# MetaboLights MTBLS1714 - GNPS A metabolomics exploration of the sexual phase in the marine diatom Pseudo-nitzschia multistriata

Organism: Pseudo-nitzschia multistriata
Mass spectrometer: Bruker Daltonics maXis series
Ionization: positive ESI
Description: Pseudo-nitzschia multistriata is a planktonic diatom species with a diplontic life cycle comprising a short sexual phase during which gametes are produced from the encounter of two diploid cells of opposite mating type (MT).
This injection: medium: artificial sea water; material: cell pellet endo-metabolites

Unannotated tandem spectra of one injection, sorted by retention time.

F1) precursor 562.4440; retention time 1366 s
**major [> 50 %]** 562.444
**moderate [15–50 %]** 561.398
**minor [≤ 15 %]** 561.447	561.484	562.402	562.486

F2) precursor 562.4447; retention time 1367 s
**major [> 50 %]** 562.444
**minor [≤ 15 %]** 125.022	501.463

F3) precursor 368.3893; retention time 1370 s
**major [> 50 %]** 368.389
**moderate [15–50 %]** 368.426

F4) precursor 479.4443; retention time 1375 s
**major [> 50 %]** 479.443
**minor [≤ 15 %]** 477.390	477.428

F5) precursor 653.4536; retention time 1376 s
**major [> 50 %]** 596.384
**moderate [15–50 %]** 597.387	653.455
**minor [≤ 15 %]** 541.327	583.432	584.436	598.389

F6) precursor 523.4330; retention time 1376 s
**major [> 50 %]** 523.434
**moderate [15–50 %]** 267.194
**minor [≤ 15 %]** 123.042	521.419	521.453

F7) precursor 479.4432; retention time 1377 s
**major [> 50 %]** 479.444
**minor [≤ 15 %]** 477.427

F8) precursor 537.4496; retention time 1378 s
**major [> 50 %]** 281.209	537.449
**moderate [15–50 %]** 282.213

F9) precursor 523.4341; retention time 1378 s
**major [> 50 %]** 523.433
**minor [≤ 15 %]** 267.194	521.454

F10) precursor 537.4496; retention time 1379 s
**major [> 50 %]** 281.209	537.449
**minor [≤ 15 %]** 282.213

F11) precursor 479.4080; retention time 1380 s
**major [> 50 %]** 479.407
**moderate [15–50 %]** 195.136
**minor [≤ 15 %]** 196.140	223.167

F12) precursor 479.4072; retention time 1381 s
**major [> 50 %]** 479.407
**moderate [15–50 %]** 195.136
**minor [≤ 15 %]** 196.139

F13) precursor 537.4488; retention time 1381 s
**major [> 50 %]** 537.449
**moderate [15–50 %]** 281.209
**minor [≤ 15 %]** 282.212	285.242	311.258	535.470

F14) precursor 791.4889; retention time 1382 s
**major [> 50 %]** 723.500
**moderate [15–50 %]** 724.505
**minor [≤ 15 %]** 725.508

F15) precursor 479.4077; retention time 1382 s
**major [> 50 %]** 195.136	479.407
**minor [≤ 15 %]** 196.139

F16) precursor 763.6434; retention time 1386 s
**major [> 50 %]** 393.317
**moderate [15–50 %]** 324.246	394.320
**minor [≤ 15 %]** 325.251

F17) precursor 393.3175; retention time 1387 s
**major [> 50 %]** 324.247	393.317
**moderate [15–50 %]** 325.252
**minor [≤ 15 %]** 124.113	323.239	326.244

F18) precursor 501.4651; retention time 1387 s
**major [> 50 %]** 501.464
**moderate [15–50 %]** 499.449
**minor [≤ 15 %]** 130.159

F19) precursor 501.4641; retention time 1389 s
**major [> 50 %]** 501.464
**moderate [15–50 %]** 499.448

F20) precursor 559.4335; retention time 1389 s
**major [> 50 %]** 557.490	559.434
**moderate [15–50 %]** 293.126
**minor [≤ 15 %]** 124.087	275.116	294.130	311.137	501.466	557.454

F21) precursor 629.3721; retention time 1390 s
**major [> 50 %]** 629.372
**moderate [15–50 %]** 559.433
**minor [≤ 15 %]** 90.977	560.437	561.440	571.505	627.495	627.531

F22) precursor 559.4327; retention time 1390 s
**major [> 50 %]** 293.126	557.490	559.433
**minor [≤ 15 %]** 124.087	275.116	294.129	311.138	501.465

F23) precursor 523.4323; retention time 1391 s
**major [> 50 %]** 267.194
**moderate [15–50 %]** 523.434
**minor [≤ 15 %]** 268.197	521.453

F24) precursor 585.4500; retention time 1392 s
**major [> 50 %]** 585.448
**minor [≤ 15 %]** 583.507

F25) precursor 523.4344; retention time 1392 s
**major [> 50 %]** 267.193
**moderate [15–50 %]** 523.433
**minor [≤ 15 %]** 268.197

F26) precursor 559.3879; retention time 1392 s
**major [> 50 %]** 293.126	557.489	559.386
**moderate [15–50 %]** 294.129	311.136
**minor [≤ 15 %]** 124.087	275.115	557.453

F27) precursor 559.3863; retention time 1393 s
**major [> 50 %]** 293.126	559.387
**moderate [15–50 %]** 294.129	311.136	557.489
**minor [≤ 15 %]** 124.087	153.052	275.115	312.140	389.208

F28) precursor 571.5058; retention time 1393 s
**major [> 50 %]** 571.505
**moderate [15–50 %]** 569.490

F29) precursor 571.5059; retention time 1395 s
**major [> 50 %]** 571.506
**minor [≤ 15 %]** 569.455	569.490

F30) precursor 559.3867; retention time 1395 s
**major [> 50 %]** 293.127	559.388
**moderate [15–50 %]** 557.491
**minor [≤ 15 %]** 124.087	275.115	294.130	311.136	501.464

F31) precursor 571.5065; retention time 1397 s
**major [> 50 %]** 571.505
**minor [≤ 15 %]** 124.088	569.489

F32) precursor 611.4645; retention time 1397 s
**major [> 50 %]** 611.464

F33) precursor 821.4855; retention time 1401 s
**major [> 50 %]** 821.486
**moderate [15–50 %]** 433.238	445.202	447.218
**minor [≤ 15 %]** 419.221	431.187	432.191	434.245	445.239	446.209	448.223	459.217	460.225	461.231	462.237	473.235	505.224	819.589

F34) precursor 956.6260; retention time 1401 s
**major [> 50 %]** 591.260	956.626
**moderate [15–50 %]** 457.238	485.234	503.244	515.244	531.238	592.263	869.557	870.559
**minor [≤ 15 %]** 430.214	444.230	458.243	459.219	460.224	472.226	487.248	500.219

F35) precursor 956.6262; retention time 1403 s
**major [> 50 %]** 591.261
**moderate [15–50 %]** 444.230	485.233	503.244	592.265	869.559	870.561	956.627
**minor [≤ 15 %]** 457.239	458.246	459.218	460.225	472.226	486.205	487.210	487.249	515.244	531.239

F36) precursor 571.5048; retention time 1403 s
**major [> 50 %]** 571.507
**minor [≤ 15 %]** 124.087	569.491

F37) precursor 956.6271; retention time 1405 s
**major [> 50 %]** 591.261
**moderate [15–50 %]** 503.245	592.263	869.558	870.563	956.626
**minor [≤ 15 %]** 429.207	430.216	444.231	457.240	458.245	459.218	460.223	485.234	486.204	515.245	531.239	559.233

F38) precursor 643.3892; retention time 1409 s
**major [> 50 %]** 643.388
**moderate [15–50 %]** 641.547
**minor [≤ 15 %]** 573.448

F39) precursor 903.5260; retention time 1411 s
**major [> 50 %]** 903.527
**moderate [15–50 %]** 459.218	460.225	461.233	533.255	627.236
**minor [≤ 15 %]** 431.187	433.239	445.202	446.209	447.218	462.238	494.186	505.224	567.216	593.277	628.238	629.236

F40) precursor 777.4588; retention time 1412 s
**major [> 50 %]** 777.457
**moderate [15–50 %]** 461.232
**minor [≤ 15 %]** 417.206	419.222	431.186	431.222	432.191	433.237	434.243	445.202	445.237	446.207	447.217	459.215	460.224	473.233	717.436	775.532

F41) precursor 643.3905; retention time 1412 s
**major [> 50 %]** 643.387
**moderate [15–50 %]** 641.546
**minor [≤ 15 %]** 573.451	605.407

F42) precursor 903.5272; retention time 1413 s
**major [> 50 %]** 903.526
**moderate [15–50 %]** 460.225	461.231	627.236
**minor [≤ 15 %]** 431.186	433.239	445.202	446.208	447.218	459.217	473.235	479.164	494.186	505.225	533.254	567.215	628.240	629.234

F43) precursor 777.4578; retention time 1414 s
**major [> 50 %]** 777.459
**moderate [15–50 %]** 461.232
**minor [≤ 15 %]** 226.952	417.208	418.215	419.222	431.187	432.192	432.229	433.238	445.202	445.241	446.209	447.216	459.217	460.225	505.221	717.438

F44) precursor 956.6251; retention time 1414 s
**major [> 50 %]** 591.261
**moderate [15–50 %]** 457.238	485.234	503.245	531.239	592.264	869.558	870.560	956.627
**minor [≤ 15 %]** 429.209	430.215	444.230	458.243	459.217	460.224	486.206	504.248	515.245

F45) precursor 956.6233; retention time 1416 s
**major [> 50 %]** 591.261
**moderate [15–50 %]** 457.239	485.234	503.245	592.264	869.558	870.562	956.626
**minor [≤ 15 %]** 430.214	444.232	459.217	460.225	472.224	487.210	504.250	515.245	531.238	593.267

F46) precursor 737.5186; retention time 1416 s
**major [> 50 %]** 737.519
**minor [≤ 15 %]** 495.293

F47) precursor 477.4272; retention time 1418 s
**major [> 50 %]** 477.428
**minor [≤ 15 %]** 97.101

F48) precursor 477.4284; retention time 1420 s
**major [> 50 %]** 477.428
**minor [≤ 15 %]** 69.070	97.101	111.117

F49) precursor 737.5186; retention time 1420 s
**major [> 50 %]** 737.517
**minor [≤ 15 %]** 495.291

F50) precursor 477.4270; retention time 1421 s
**major [> 50 %]** 477.427
**minor [≤ 15 %]** 69.070	71.086	83.086	97.101	111.116

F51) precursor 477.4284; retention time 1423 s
**major [> 50 %]** 477.428
**minor [≤ 15 %]** 69.070	97.102	125.132	475.412

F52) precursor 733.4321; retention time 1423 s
**major [> 50 %]** 733.431
**minor [≤ 15 %]** 417.207	418.212	419.221	431.186	431.222	432.191	433.237	434.241	445.201	446.207	447.216	459.217	460.223	461.232	462.235	505.223	599.466

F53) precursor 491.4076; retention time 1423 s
**major [> 50 %]** 491.406
**minor [≤ 15 %]** 489.425

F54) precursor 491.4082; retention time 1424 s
**major [> 50 %]** 491.408
**minor [≤ 15 %]** 489.429

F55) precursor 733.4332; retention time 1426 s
**major [> 50 %]** 733.433
**moderate [15–50 %]** 445.202
**minor [≤ 15 %]** 417.207	419.222	431.186	431.223	432.192	432.228	433.238	434.242	446.207	447.216	459.217	460.224	461.232	462.236	473.233	505.224

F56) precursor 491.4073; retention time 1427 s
**major [> 50 %]** 491.407
**minor [≤ 15 %]** 489.427

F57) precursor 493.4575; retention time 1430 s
**major [> 50 %]** 493.459
**moderate [15–50 %]** 491.407
**minor [≤ 15 %]** 491.444

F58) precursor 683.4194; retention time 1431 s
**major [> 50 %]** 683.419
**minor [≤ 15 %]** 613.480

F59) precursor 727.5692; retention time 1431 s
**major [> 50 %]** 727.569
**moderate [15–50 %]** 684.423	685.426
**minor [≤ 15 %]** 683.424	686.432	725.566

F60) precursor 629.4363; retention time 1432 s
**major [> 50 %]** 561.449
**moderate [15–50 %]** 562.453
**minor [≤ 15 %]** 90.977	563.457	627.533

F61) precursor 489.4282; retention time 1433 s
**major [> 50 %]** 489.427
**minor [≤ 15 %]** 487.361

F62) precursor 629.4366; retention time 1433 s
**major [> 50 %]** 561.449
**moderate [15–50 %]** 562.452
**minor [≤ 15 %]** 90.977	563.456	627.531

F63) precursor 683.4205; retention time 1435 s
**major [> 50 %]** 683.421
**minor [≤ 15 %]** 683.544

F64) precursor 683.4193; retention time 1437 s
**major [> 50 %]** 683.420
**minor [≤ 15 %]** 595.376	621.427	622.429	636.451	637.453

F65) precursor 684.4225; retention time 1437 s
**major [> 50 %]** 684.424
**moderate [15–50 %]** 636.451
**minor [≤ 15 %]** 595.376	596.380	614.483	621.428	622.431	637.455	638.457

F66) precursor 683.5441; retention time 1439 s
**major [> 50 %]** 636.451	683.543
**moderate [15–50 %]** 595.376	596.379	637.454
**minor [≤ 15 %]** 432.299	597.383	613.480	614.484	621.428	622.432	638.455

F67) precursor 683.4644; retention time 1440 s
**major [> 50 %]** 595.376	636.451
**moderate [15–50 %]** 596.379	621.428	637.455
**minor [≤ 15 %]** 432.298	597.384	613.480	622.430	638.458

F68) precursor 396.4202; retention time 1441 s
**major [> 50 %]** 396.421
**minor [≤ 15 %]** 88.076

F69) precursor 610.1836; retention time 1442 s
**major [> 50 %]** 73.047	355.070
**moderate [15–50 %]** 221.085	266.999	281.051	356.071	357.068
**minor [≤ 15 %]** 147.066	149.046	239.095	250.968	282.053	285.009	299.061	384.955	400.985	415.037	608.428

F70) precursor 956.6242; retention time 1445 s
**major [> 50 %]** 591.261	956.627
**moderate [15–50 %]** 457.240	460.225	485.234	592.263	678.328	869.559
**minor [≤ 15 %]** 444.231	458.244	461.233	486.238	487.212	503.243	515.244	531.237	679.331	870.559

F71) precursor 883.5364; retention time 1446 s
**major [> 50 %]** 460.226	609.272	883.538
**moderate [15–50 %]** 433.239	445.203	459.218	461.233	475.213	503.244	505.223	533.256	591.261	593.276	594.278
**minor [≤ 15 %]** 446.210	447.217	461.197	477.228

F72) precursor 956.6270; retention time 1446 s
**major [> 50 %]** 591.260	956.625
**moderate [15–50 %]** 457.238	460.225	485.234	487.213	515.244	592.262	678.328	869.557
**minor [≤ 15 %]** 444.230	458.244	461.231	487.247	503.243	531.237	560.240	679.330

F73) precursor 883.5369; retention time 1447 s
**major [> 50 %]** 460.226	593.275	609.271	883.537
**moderate [15–50 %]** 433.238	445.202	447.217	459.219	461.197	461.232	475.212	477.229	503.245	505.224	533.255	591.260	594.280	608.262

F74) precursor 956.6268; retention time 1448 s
**major [> 50 %]** 591.261	956.626
**moderate [15–50 %]** 457.238	460.225	485.234	487.213	592.264	678.328	679.332	869.559
**minor [≤ 15 %]** 444.231	458.244	461.232	503.243	515.245	531.239	560.241	870.562
